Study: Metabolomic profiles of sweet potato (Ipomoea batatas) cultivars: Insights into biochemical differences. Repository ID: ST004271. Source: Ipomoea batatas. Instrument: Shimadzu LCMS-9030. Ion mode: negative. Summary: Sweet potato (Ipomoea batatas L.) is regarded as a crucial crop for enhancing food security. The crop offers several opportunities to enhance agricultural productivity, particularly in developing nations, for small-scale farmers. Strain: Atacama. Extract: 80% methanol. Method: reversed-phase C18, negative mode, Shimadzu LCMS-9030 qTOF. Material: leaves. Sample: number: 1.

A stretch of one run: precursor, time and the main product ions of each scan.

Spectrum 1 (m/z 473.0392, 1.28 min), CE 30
mass/charge: 179.0340 465.8597
Height: 10000 4363

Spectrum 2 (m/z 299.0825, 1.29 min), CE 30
mass/charge: 126.9051
Height: 10000

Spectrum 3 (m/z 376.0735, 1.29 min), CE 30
mass/charge: 180.0421
Height: 10000

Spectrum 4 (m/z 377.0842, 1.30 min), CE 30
mass/charge: 159.0729
Height: 10000

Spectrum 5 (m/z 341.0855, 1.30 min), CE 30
mass/charge: 135.0479
Height: 10000

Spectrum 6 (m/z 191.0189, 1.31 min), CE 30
mass/charge: 102.9484
Height: 10000

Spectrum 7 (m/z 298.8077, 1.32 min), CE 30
mass/charge: 126.9046
Height: 10000

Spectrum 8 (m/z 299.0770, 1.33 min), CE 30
mass/charge: 126.9048
Height: 10000

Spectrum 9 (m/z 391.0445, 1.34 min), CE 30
mass/charge: 135.0469
Height: 10000

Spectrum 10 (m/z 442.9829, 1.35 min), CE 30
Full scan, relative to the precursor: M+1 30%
mass/charge: 284.4760
Height: 10000

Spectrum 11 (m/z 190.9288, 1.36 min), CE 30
mass/charge: 102.9483
Height: 10000

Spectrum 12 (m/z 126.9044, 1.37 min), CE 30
mass/charge: 126.9055
Height: 10000

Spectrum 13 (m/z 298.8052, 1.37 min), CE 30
mass/charge: 126.9049 137.0241
Height: 10000 1406

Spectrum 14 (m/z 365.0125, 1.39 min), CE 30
mass/charge: 109.0287
Height: 10000

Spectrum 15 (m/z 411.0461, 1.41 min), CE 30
mass/charge: 201.0152 375.0671
Height: 10000 7700

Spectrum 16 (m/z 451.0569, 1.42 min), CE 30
mass/charge: 191.0551
Height: 10000

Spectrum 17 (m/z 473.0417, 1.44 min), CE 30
mass/charge: 191.0548 245.7659
Height: 10000 3193

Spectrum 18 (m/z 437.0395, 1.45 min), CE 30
mass/charge: 157.3062 216.9865 275.0082
Height: 3125 10000 4751

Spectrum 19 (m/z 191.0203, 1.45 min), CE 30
mass/charge: 141.9738
Height: 10000

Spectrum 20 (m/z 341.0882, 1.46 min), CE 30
mass/charge: 161.0248
Height: 10000

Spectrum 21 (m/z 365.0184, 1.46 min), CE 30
mass/charge: 120.9938
Height: 10000

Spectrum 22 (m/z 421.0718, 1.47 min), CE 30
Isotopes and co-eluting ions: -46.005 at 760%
mass/charge: 135.0467 157.0234 179.0344 201.0173 375.0698
Height: 5093 1818 6128 8149 10000

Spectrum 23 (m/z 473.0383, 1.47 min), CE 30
mass/charge: 191.0566
Height: 10000

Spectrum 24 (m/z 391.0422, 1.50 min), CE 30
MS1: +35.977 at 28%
mass/charge: 216.9899 369.0338
Height: 10000 3750

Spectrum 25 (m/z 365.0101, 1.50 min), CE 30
mass/charge: 109.0268
Height: 10000

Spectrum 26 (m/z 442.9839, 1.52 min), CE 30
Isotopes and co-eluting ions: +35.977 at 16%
mass/charge: 148.9087 201.0141 280.9514 375.0674
Height: 7285 5078 10000 3831

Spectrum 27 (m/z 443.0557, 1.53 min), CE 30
mass/charge: 201.0146 203.9415 280.9505 375.0732
Height: 6543 4062 10000 6675

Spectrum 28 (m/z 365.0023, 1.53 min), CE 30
mass/charge: 153.0196 210.9896
Height: 10000 4468

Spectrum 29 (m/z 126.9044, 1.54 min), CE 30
mass/charge: 126.9040
Height: 10000

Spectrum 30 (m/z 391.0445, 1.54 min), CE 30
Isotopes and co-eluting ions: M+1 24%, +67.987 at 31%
mass/charge: 346.1053
Height: 10000

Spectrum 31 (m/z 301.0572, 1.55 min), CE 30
mass/charge: 123.0107 124.0145 125.0239 149.9945 168.0055
Height: 3652 4053 7407 10000 7446

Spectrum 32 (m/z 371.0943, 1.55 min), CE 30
mass/charge: 135.0434
Height: 10000

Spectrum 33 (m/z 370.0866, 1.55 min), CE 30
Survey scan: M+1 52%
mass/charge: 208.0510
Height: 10000

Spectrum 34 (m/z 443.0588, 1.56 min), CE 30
mass/charge: 201.0141 250.9208 280.9520 375.0689
Height: 4712 3708 6802 10000

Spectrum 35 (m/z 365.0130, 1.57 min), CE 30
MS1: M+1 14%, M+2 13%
mass/charge: 109.0295 120.9952 153.0197
Height: 3767 4812 10000

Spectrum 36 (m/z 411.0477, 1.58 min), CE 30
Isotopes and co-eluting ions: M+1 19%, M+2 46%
mass/charge: 179.0351 191.0518 201.0175 375.0681
Height: 6479 3374 10000 9688

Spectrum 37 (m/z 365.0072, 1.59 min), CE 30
mass/charge: 153.0197 210.9914
Height: 10000 8022

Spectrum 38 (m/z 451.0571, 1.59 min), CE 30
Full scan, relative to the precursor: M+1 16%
mass/charge: 179.0346 191.0557
Height: 8804 10000

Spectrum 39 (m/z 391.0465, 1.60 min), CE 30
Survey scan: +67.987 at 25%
mass/charge: 179.0354 203.4559 216.9927
Height: 4739 2405 10000

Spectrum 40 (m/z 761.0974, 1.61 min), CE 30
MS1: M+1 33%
mass/charge: 407.0102 601.5709 719.8194
Height: 10000 1556 2271

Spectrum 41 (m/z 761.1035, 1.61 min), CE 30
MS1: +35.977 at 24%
mass/charge: 407.0077 518.6491
Height: 10000 2603

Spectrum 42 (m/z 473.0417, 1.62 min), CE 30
mass/charge: 179.0351 191.0553 374.6585
Height: 5640 10000 2328

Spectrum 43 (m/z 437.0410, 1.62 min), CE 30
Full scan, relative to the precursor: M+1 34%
mass/charge: 135.0455 201.0173 234.9950 275.0082
Height: 7041 5967 9097 10000

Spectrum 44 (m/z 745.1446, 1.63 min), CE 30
mass/charge: 278.4298 375.0699 391.0409
Height: 1176 10000 4771

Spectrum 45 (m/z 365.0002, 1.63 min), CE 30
mass/charge: 153.0180 210.9917
Height: 10000 8145

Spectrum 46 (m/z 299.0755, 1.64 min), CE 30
mass/charge: 126.9042
Height: 10000

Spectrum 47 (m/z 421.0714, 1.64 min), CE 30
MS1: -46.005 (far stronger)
mass/charge: 135.0447 179.0344 201.0170 375.0706
Height: 2368 3047 8179 10000

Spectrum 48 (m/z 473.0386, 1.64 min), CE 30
mass/charge: 179.0346 191.0573
Height: 8506 10000

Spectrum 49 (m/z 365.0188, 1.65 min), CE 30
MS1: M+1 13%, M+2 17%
mass/charge: 210.9930
Height: 10000

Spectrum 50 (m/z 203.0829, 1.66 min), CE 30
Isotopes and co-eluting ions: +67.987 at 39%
mass/charge: 116.0486
Height: 10000

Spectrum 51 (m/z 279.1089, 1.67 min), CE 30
mass/charge: 117.0536
Height: 10000
